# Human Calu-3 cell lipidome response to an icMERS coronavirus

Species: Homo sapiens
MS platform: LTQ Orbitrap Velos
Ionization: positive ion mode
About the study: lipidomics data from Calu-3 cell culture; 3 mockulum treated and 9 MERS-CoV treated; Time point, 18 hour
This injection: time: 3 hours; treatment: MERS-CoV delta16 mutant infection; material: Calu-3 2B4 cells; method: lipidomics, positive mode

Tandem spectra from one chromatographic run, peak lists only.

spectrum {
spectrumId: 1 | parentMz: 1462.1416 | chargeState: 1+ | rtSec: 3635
mass/charge         int
    731.637         999
    732.691         718
    730.671         669
    392.316         616
    982.936         451
    393.300         349
    590.765         324
    591.739         262
    589.463         234
    980.692         162
    954.887         143
    981.929         113
    364.432         100
    789.859          85
    367.233          82
   1232.055          73
    897.697          69
   1444.188          64
    368.429          60
   1285.588          58
   1426.090          55
   1054.200          52
    741.776          43
    394.340          42
    825.674          38
    714.979          35
    462.174          35
    573.953          33
}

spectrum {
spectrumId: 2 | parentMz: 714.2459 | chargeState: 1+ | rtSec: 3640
mass/charge         int
    237.079         999
    295.318         185
    294.315         183
    311.097          41
    221.084          32
    207.068          28
    223.063          28
    266.283          24
    267.287          19
    281.050          19
    296.321          17
    163.060          15
    207.031          12
    149.044          12
    225.042          11
}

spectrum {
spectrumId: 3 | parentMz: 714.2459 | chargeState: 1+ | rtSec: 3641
mass/charge         int
    237.031         999
    295.304         174
    294.307         158
    311.086         146
    371.096         124
    355.078          75
    207.010          66
    445.136          65
    385.118          57
    459.155          52
    533.258          27
    607.198          24
    429.206          23
    267.185          20
    223.035          20
    296.321          19
    266.323          15
    221.053          15
    205.013          11
    237.765          11
    567.615          11
}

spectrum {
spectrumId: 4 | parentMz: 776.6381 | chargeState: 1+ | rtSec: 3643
mass/charge         int
    184.023         999
    185.016         211
    652.705          84
    186.015          36
    733.594          17
}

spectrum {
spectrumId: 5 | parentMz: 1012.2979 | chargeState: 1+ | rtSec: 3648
mass/charge         int
    429.136         999
    963.240         979
    503.135         853
    355.086         639
    977.203         346
    281.041         343
    371.112         225
    445.195         215
    341.014         183
    956.753         181
    962.353         139
    266.969          83
    961.345          64
    993.988          61
    725.175          53
    996.048          53
    796.863          50
    519.123          41
    388.090          40
    955.641          39
    650.756          38
    284.988          36
    251.029          36
    900.698          35
    265.046          35
    947.172          32
    448.155          31
    593.270          30
}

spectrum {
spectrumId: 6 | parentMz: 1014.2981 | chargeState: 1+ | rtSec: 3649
mass/charge         int
    965.203         999
    431.123         447
    505.136         410
    355.091         382
    503.225         379
    429.186         338
    979.326         330
    430.103         281
    504.235         271
    281.016         253
    356.071         148
    357.100         142
    371.145         125
    963.832         119
    340.994         103
    282.106         102
    390.103          93
    267.044          87
    445.185          84
    447.222          83
    283.051          59
    519.310          56
    727.214          55
    269.082          54
    995.965          54
    997.968          54
    521.267          49
    565.638          43
}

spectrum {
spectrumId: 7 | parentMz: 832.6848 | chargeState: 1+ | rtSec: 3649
mass/charge         int
    447.351         999
    691.639         917
    446.356         537
    448.397         508
    183.951         487
    633.625         454
    814.693         394
    773.606         380
    418.277         330
    647.622         260
    386.271         205
    803.385         191
    415.406         131
    387.259         127
    385.350         121
    745.275         121
    774.594          93
    823.318          83
    789.658          83
    670.582          75
    772.806          71
    605.626          62
    813.970          58
    184.976          58
    815.661          52
    444.312          48
    354.991          46
    744.136          42
}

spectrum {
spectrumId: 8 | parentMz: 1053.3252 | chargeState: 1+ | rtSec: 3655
mass/charge         int
   1035.933         999
    892.516         846
   1037.088         779
    966.075         733
    686.546         646
    390.035         621
   1018.668         526
    396.360         510
    392.413         467
    389.373         422
    890.451         400
    995.023         397
    450.413         373
    429.288         354
    387.223         346
    768.700         324
    418.288         323
    503.120         323
    331.055         312
    598.547         298
    481.308         291
    956.811         289
    716.530         288
    874.541         285
    605.332         279
    369.348         267
    678.596         265
    840.032         250
}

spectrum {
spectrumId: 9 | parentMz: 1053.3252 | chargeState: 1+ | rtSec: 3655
mass/charge         int
   1035.774         999
   1017.783         928
    891.315         434
    993.765         338
    388.154         317
    729.499         281
    965.188         240
    965.987         235
    794.051         208
    992.350         203
   1036.505         201
    836.048         184
    756.911         170
    980.125         168
   1006.992         165
   1010.027         163
    733.531         161
    635.686         156
    975.777         139
    604.677         136
    770.585         132
    994.619         124
    555.338         119
    798.756         113
    448.990         113
    662.574         112
    589.212         110
    724.658         108
}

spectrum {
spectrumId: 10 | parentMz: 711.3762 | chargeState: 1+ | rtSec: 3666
mass/charge         int
    337.299         999
    565.588         712
    694.222         571
    591.627         342
    587.578         330
    339.969         260
    319.299         259
    613.631         179
    612.693         103
    590.644          80
    693.041          65
    442.357          44
    564.620          30
    586.550          28
    441.286          26
    336.027          17
    425.513          15
    308.309          13
    691.842          13
    223.275          12
    470.276          12
    589.933          12
    447.372          10
}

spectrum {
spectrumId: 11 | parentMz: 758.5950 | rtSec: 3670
mass/charge         int
    184.073         999
    394.339         316
    395.341         249
    617.584         188
    393.335         162
    368.323         102
    367.315          79
    366.307          79
    369.326          61
    365.266          50
    365.300          49
    340.292          48
    339.289          39
     97.101          39
    364.260          37
    111.116          28
     95.085          28
    341.295          25
    109.101          20
    121.101          15
    124.999          15
    392.288          14
    391.279          14
    307.299          13
    266.283          13
    135.116          12
    267.287          12
    390.276          12
}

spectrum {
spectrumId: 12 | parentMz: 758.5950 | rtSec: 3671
mass/charge         int
    617.638         999
    365.287         449
    364.265         340
    394.374         232
    366.292         212
    393.342         202
    740.679         195
    184.017         175
    392.337         154
    391.323         137
    395.379         116
    390.315         100
    419.351          84
    739.772          67
    420.361          54
    418.347          47
    367.341          43
    368.363          39
    589.612          27
    618.385          24
    369.452          23
    267.279          20
    266.268          17
    340.295          15
    698.548          14
    447.370          13
}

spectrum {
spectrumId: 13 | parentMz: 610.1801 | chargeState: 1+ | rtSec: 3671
mass/charge         int
    355.069         999
    221.084         370
    281.050         261
    285.009         205
    266.998         196
    400.983         186
    149.044         139
    299.061         117
    415.035         101
    147.065          88
    239.094          70
    282.278          42
    326.965          41
    418.994          37
    344.975          28
    310.309          25
    489.055          18
    225.043          18
    311.236          16
    207.032          13
    341.016          12
    339.037          12
}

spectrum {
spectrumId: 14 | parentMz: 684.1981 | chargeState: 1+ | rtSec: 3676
mass/charge         int
    341.018         999
    355.070         566
    359.028         460
    221.084         452
    429.088         335
    149.045         225
    342.018         198
    225.043         198
    281.051         194
    400.984         143
    207.032         137
    147.066         130
    285.010         121
    356.070         119
    266.999         115
    360.029          93
    239.095          93
    430.089          90
    299.061          84
    223.064          63
    475.003          58
    222.085          49
    401.985          35
    295.103          31
    282.051          29
    418.995          26
    415.036          25
    324.987          24
}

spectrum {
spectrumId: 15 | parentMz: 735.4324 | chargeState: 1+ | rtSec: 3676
mass/charge         int
    379.369         999
    361.380         340
    718.330         308
    322.006         268
    183.990         197
    594.639          96
    593.644          76
    611.599          58
    637.625          48
    717.142          42
    592.659          34
    589.569          32
    615.601          29
    185.049          24
    378.082          18
    495.324          16
    716.016          14
    291.293          13
    371.139          13
    265.315          12
    263.238          11
    305.371          10
    277.226          10
}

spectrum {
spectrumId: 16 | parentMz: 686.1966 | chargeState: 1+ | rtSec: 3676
mass/charge         int
    343.015         999
    341.017         926
    221.084         662
    149.045         580
    342.017         536
    361.025         473
    359.028         437
    225.042         376
    147.065         329
    281.050         281
    357.067         277
    207.032         263
    355.069         261
    285.009         250
    360.028         245
    402.981         238
    266.998         238
    223.079         219
    222.084         177
    283.048         163
    356.070         158
    287.006         154
    239.094         135
    400.983         132
    268.995         132
    227.039         123
    299.061         115
    286.009         107
}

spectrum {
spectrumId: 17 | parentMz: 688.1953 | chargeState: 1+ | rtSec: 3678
mass/charge         int
    343.015         999
    357.067         544
    361.025         465
    344.015         409
    342.017         365
    221.084         347
    345.013         324
    431.085         322
    223.080         319
    341.017         315
    149.045         275
    358.067         230
    433.083         221
    359.060         213
    362.026         206
    356.070         185
    363.023         183
    432.086         183
    147.065         176
    222.084         176
    355.069         170
    360.028         166
    225.043         162
    283.048         150
    402.982         129
    227.039         125
    287.006         110
    207.032         108
}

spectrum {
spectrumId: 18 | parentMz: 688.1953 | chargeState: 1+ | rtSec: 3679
mass/charge         int
    431.130         999
    433.113         895
    432.135         631
    430.148         245
    357.071         211
    343.023         163
    429.158         148
    358.109          98
    359.086          93
    342.079          82
    345.026          77
    355.076          73
    356.088          70
    344.004          59
    341.078          56
    671.036          30
    447.126          28
    655.294          24
    221.045          23
    223.065          23
    449.208          21
    283.093          19
    222.082          19
    269.029          19
    361.153          17
    448.232          16
    285.065          15
    671.693          14
}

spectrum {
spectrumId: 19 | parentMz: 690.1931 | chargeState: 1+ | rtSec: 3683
mass/charge         int
    345.012         999
    343.015         909
    344.015         804
    359.064         574
    357.067         503
    223.080         461
    363.022         456
    361.026         423
    358.068         405
    433.084         405
    362.025         393
    149.044         328
    346.012         312
    221.084         308
    151.041         242
    227.039         241
    342.017         240
    222.085         221
    283.047         208
    224.082         203
    432.085         193
    434.084         190
    347.009         186
    147.065         182
    364.023         174
    404.978         173
    360.063         171
    431.085         151
}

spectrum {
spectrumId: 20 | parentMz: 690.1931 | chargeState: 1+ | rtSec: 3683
mass/charge         int
    433.151         999
    432.185         519
    435.141         494
    434.135         459
    431.176         415
    359.129         171
    357.133         131
    345.094         128
    358.134         124
    343.066         108
    344.092          86
    430.204          85
    360.129          73
    361.083          53
    346.121          47
    356.137          38
    449.179          37
    347.097          31
    342.078          25
    223.131          23
    429.273          23
    451.228          20
    363.076          20
    450.266          19
    297.237          18
    657.325          17
    355.198          16
    448.331          15
}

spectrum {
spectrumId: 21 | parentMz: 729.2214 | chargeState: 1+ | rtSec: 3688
mass/charge         int
    390.236         999
    391.289         912
    711.599         637
    669.581         413
    393.389         380
    710.916         365
    685.471         355
    339.371         335
    392.251         335
    670.609         304
    712.664         160
    686.550         145
    671.620         124
    365.333         118
    337.322          90
    565.562          89
    668.788          73
    655.571          70
    455.383          68
    340.344          66
    338.258          62
    310.350          51
    588.739          50
    630.646          46
    631.598          42
    605.489          41
    566.700          39
    599.498          39
}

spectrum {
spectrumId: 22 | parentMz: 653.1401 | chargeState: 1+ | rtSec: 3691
mass/charge         int
    635.682         999
    634.719         989
    311.352         722
    297.316         486
    491.093         258
    221.057         195
    357.225         184
    385.367         178
    293.271         161
    341.366         143
    597.628         136
    223.128         129
    283.317         121
    431.169         115
    342.354         107
    565.292         105
    355.233         102
    298.350          99
    593.626          97
    387.348          95
    561.717          93
    429.266          82
    284.287          82
    339.367          81
    579.663          80
    209.113          78
    622.743          75
    312.344          71
}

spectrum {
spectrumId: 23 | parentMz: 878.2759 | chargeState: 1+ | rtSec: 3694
mass/charge         int
    829.242         999
    237.034         219
    828.433         120
    607.206          55
    311.090          31
    533.175          23
    355.088          16
    371.077          15
    827.212          14
    207.000          13
    385.093          13
    459.131          13
}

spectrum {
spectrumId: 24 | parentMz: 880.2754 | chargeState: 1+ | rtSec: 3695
mass/charge         int
    237.079         999
    238.079         260
    239.075         213
    311.097          62
    163.060          43
    313.095          22
    312.099          21
    223.063          20
    207.068          19
    281.050          12
}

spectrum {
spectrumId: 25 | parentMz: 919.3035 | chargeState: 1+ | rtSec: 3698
mass/charge         int
    859.616         999
    836.790         776
    858.698         773
    900.864         665
    837.791         632
    901.920         620
    831.622         431
    733.927         348
    820.731         229
    844.650         226
    532.487         174
    860.596         173
    883.868         154
    832.624         153
    758.577         140
    458.326         133
    757.140         129
    828.416         126
    820.044         112
    856.755         109
    809.721         108
    487.393         108
    834.726         107
    882.859         107
    725.406         107
    491.455         102
    701.456         102
    593.631          98
}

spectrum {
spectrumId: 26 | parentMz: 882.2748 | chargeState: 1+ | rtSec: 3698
mass/charge         int
    237.079         999
    239.075         579
    238.079         435
    240.077          99
    313.094          52
    311.097          51
    163.060          49
    241.072          40
    223.063          27
    312.099          24
    207.069          22
    165.056          21
    225.059          13
    281.048          13
    184.072          12
    164.061          11
    208.066          11
    314.095          10
}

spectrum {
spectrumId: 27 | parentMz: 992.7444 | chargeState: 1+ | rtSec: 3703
mass/charge         int
    974.737         999
    905.234         539
    975.811         445
    932.673         283
    659.623         247
    650.681         233
    649.666         207
    810.671         200
    812.860         165
    956.991         160
    645.528         145
    910.576         140
    939.870         128
    830.849         119
    608.819          98
    916.697          96
    839.384          93
    930.967          92
    969.031          90
    668.751          86
    933.761          86
    774.788          86
    912.783          86
    957.861          85
    831.476          81
    796.667          78
    554.601          78
    663.646          78
}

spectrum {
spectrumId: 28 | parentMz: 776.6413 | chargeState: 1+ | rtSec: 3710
mass/charge         int
    183.946         999
    652.624         241
    184.939         226
    776.645          65
    185.935          49
    635.632          30
    733.510          24
    392.253          14
    732.541          11
    511.502          11
}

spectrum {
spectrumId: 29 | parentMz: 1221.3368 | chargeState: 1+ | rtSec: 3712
mass/charge         int
   1187.231         999
    429.111         539
    431.109         384
    814.973         349
   1204.430         298
    281.119         275
    430.076         270
    357.182         231
   1186.116         230
    774.637         226
    341.080         226
    906.458         181
    355.187         180
   1052.712         172
    504.217         166
    266.943         162
    356.188         146
    503.166         132
    371.096         126
    325.088         119
    853.725         100
    813.740          99
    749.900          99
   1160.295          97
   1147.919          94
    726.099          92
    815.638          89
   1079.861          87
}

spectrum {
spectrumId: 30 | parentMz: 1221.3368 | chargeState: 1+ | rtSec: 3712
mass/charge         int
   1186.258         999
    429.039         776
   1185.490         531
    503.138         415
    430.108         326
    355.237         272
   1202.885         270
    341.054         204
    356.092         150
    760.692         142
    445.146         137
   1162.012         134
    280.973         132
   1168.071         122
    326.916         119
    873.837         118
    305.084         118
    822.290         115
   1159.860         113
    536.429         111
   1116.919         111
    267.852         105
    775.698         102
    617.255          98
    814.231          96
    342.152          95
    359.735          95
    962.485          87
}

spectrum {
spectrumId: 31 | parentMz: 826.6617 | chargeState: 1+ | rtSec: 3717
mass/charge         int
    183.972         999
    685.691         408
    627.617         131
    184.904          63
    725.554          56
    767.675          48
    221.913          32
    766.649          23
    783.690          21
    817.634          14
    186.056          14
    641.706          13
    808.733          12
    728.618          12
    564.514          11
}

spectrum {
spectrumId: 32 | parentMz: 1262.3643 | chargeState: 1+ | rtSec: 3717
mass/charge         int
   1175.003         999
   1101.041         345
   1174.119         246
   1245.068         228
   1245.882         227
    838.758         213
    837.707         207
   1228.322         137
   1080.251         127
    891.080         116
   1226.297         115
   1077.098         110
   1232.696         102
    822.719          97
   1235.851          96
   1204.113          92
    848.836          90
    774.953          89
    901.782          84
    797.694          83
   1015.958          83
   1057.431          82
   1031.822          80
   1173.017          80
    806.518          75
   1219.938          74
   1179.684          73
    847.592          72
}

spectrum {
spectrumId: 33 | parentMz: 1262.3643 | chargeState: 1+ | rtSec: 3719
mass/charge         int
   1174.183         999
   1245.173         407
   1244.392         381
   1086.052         339
   1173.411         301
   1100.114         284
   1219.746         250
    837.990         216
   1120.549         204
   1181.560         190
   1201.258         175
    796.845         164
   1142.383         162
    946.714         158
   1226.117         156
    906.811         144
    709.848         141
    945.690         141
    710.770         135
    637.504         133
   1099.079         132
   1217.193         128
    816.827         119
    788.018         119
    800.780         114
    804.935         110
    795.842         108
   1130.554         108
}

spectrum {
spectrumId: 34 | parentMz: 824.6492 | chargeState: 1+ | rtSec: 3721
mass/charge         int
    683.622         999
    183.999         855
    765.612         257
    764.638         182
    781.622          55
    780.631          42
    684.237          29
    641.651          18
    763.787          17
    538.436          16
    397.454          15
    625.586          11
}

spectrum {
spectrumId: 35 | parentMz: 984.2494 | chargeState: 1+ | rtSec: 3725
mass/charge         int
    355.068         999
    292.299         718
    356.071         598
    281.049         551
    237.024         367
    440.097         311
    519.921         278
    317.205         271
    238.077         267
    308.797         260
    534.892         252
    409.840         237
    250.736         228
}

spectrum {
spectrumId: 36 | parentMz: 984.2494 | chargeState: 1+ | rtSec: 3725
mass/charge         int
    371.070         999
    355.049         960
    447.113         652
    340.999         605
    445.215         594
    372.154         581
    373.119         506
    280.978         466
    356.111         442
    431.177         428
    357.040         397
    446.144         362
    429.103         338
    967.115         310
    659.819         291
    641.744         289
    343.022         273
    430.123         270
    966.019         235
    282.031         227
    283.080         216
    924.712         207
    267.026         206
    268.993         204
    895.822         198
    838.764         198
    521.322         196
    660.729         177
}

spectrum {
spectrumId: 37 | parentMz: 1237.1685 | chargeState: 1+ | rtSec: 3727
mass/charge         int
   1189.081         999
   1203.090         712
   1101.167         337
   1205.049         244
   1115.163         231
   1221.196         149
   1100.363          70
   1114.362          52
   1027.201          48
   1131.277          29
   1013.022          21
   1026.275          16
   1219.934          14
   1189.973          14
   1012.034          13
   1113.452          13
   1099.315          11
}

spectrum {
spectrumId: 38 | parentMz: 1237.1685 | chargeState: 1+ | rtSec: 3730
mass/charge         int
   1188.023         999
   1202.074         588
   1100.069         291
   1113.982         266
   1204.175         173
   1220.151         117
   1203.536          67
   1026.139          55
   1099.094          53
   1219.422          33
   1011.888          32
   1130.218          19
   1189.005          19
   1114.658          16
   1025.025          14
   1186.705          13
   1220.865          13
}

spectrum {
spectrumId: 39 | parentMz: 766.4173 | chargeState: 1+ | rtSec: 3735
mass/charge         int
    184.073         999
    164.008         169
    668.473         137
    723.527         137
    146.981         134
    120.966         101
    294.315          73
    707.495          69
    322.346          68
    295.318          65
    323.349          64
    185.076          47
    186.077          38
    279.268          34
    625.563          31
     95.085          31
    121.101          30
    321.314          27
    135.117          24
    124.999          24
    603.573          21
    441.238          20
    561.526          18
    583.501          18
    328.178          17
    145.997          16
     97.101          16
     97.064          16
}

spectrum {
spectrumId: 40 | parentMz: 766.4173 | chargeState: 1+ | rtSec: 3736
mass/charge         int
    723.625         999
    707.592         677
    668.618         346
    625.647         301
    184.098         205
    641.761          97
    748.833          63
    406.374          60
    749.609          60
    643.720          45
    428.435          39
    642.664          39
    164.018          31
    322.380          30
    603.668          30
    378.396          30
    442.445          25
    400.368          22
    414.415          20
    747.934          19
    185.080          17
    526.473          17
    583.719          17
    473.339          15
    389.429          15
    459.354          14
    724.769          13
    361.366          13
}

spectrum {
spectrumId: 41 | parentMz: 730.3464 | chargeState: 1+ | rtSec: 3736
mass/charge         int
    730.349         999
    184.072         197
    724.295         127
    591.556         120
    170.013         113
    294.271         112
    179.095         107
    179.089         107
    547.160         107
    230.164         105
     92.911         102
    268.222          98
    192.151          92
}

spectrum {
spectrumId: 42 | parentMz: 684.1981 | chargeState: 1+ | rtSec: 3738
mass/charge         int
    341.017         999
    359.027         468
    221.084         447
    149.044         380
    225.042         306
    266.998         248
    281.050         246
    285.009         240
    147.065         225
    355.069         213
    400.983         204
    207.032         200
    324.986         120
    299.061         109
    239.094         101
    223.063          60
     95.085          40
    418.993          37
    397.367          31
     91.053          31
    429.087          31
    209.012          30
    105.069          30
    119.085          29
    109.101          25
    133.101          23
    326.966          22
    475.001          21
}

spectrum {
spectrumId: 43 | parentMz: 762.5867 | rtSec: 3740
mass/charge         int
    183.971         999
    184.935         117
    663.559          38
    185.947          31
    664.613          30
    642.727          11
}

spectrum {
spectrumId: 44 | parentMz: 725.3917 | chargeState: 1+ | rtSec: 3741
mass/charge         int
    351.353         999
    708.425         343
    340.042         239
    333.381         229
    707.687         101
    706.445          14
}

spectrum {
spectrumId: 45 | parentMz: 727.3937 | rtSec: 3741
mass/charge         int
    351.325         999
    710.417         967
    353.351         664
    352.385         420
    709.559         400
    341.975         384
    333.386         371
    335.397         259
    340.008         213
    334.416         150
    341.056         147
    707.630          47
    237.248          33
    708.469          31
    235.284          25
    276.108          22
    193.168          20
    669.550          19
    167.135          19
    251.255          16
    263.297          16
    265.250          16
    606.432          14
    154.158          14
    179.187          13
    252.272          13
    152.070          12
    209.164          12
}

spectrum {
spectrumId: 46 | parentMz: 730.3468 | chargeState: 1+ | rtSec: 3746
mass/charge         int
    339.288         999
    730.349         290
    367.319         242
    392.291         166
    294.315          73
    184.073          71
    364.260          33
    265.252          32
    121.101          29
     95.085          29
    135.116          22
     97.101          21
    149.132          20
    109.101          19
    123.117          19
    266.282          15
    247.243          15
    341.304          13
    145.017          11
}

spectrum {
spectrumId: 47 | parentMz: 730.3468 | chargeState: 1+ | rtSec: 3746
mass/charge         int
    730.339         999
    392.280         827
    364.220         174
    339.289         157
    712.579         136
    367.307          47
    589.588          16
    390.377          16
    670.670          15
    393.139          14
    420.378          13
    294.293          13
    711.553          10
    404.481           8
}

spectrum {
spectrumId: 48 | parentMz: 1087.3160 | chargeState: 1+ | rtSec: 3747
mass/charge         int
   1039.263         999
    355.014         668
    429.078         475
   1053.196         432
   1038.624         350
    431.131         342
    357.062         323
    503.136         301
    505.140         291
   1071.100         270
    356.055         267
   1055.134         257
    430.088         239
    281.031         232
    504.146         198
    445.156         167
    267.050         134
    341.054         128
    371.215         114
    282.052          92
    579.189          87
   1037.697          81
    447.201          81
    578.235          78
   1023.070          73
    283.075          62
    342.105          54
    373.161          53
}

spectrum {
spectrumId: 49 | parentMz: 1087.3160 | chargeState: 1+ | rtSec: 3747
mass/charge         int
    355.074         999
   1038.297         854
    503.184         524
    429.139         512
    356.095         479
    430.114         455
   1052.373         420
   1037.663         382
    504.154         370
   1054.242         311
   1070.154         283
    281.123         247
    341.103         182
    578.164         155
    371.134         151
    577.114         138
    341.989         118
    282.169         110
    445.246         101
    446.243          96
    267.050          95
   1022.187          91
    800.253          78
   1036.772          74
    372.131          57
    251.076          57
    502.193          51
    799.111          51
}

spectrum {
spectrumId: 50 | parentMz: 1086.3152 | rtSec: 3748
mass/charge         int
    355.018         999
   1037.133         998
    429.036         808
    503.048         638
    280.990         349
   1051.142         268
   1052.940         248
    340.958         211
   1069.217         200
    577.025         187
    445.166         169
    371.107         156
   1035.976         122
    266.882         104
    324.995          56
    798.977          53
    519.252          48
    965.027          47
    415.075          44
   1068.558          42
    250.980          42
   1021.260          36
    369.159          31
    358.944          29
    264.967          29
    284.900          28
    815.303          27
   1067.767          26
}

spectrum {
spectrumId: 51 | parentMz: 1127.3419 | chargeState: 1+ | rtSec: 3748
mass/charge         int
   1040.186         999
   1110.225         383
    966.350         332
   1111.103         308
   1069.022         230
   1039.189         218
   1085.093         168
    952.193         159
   1068.002         151
    905.683         123
   1112.057         121
    567.196         120
   1043.922         114
    542.432         107
    855.648         106
    864.627         105
   1056.711         103
    749.054          96
    523.382          95
    689.738          91
    715.611          89
    660.962          85
    878.966          83
    804.002          72
    868.961          68
    892.109          68
   1108.410          68
    817.146          66
}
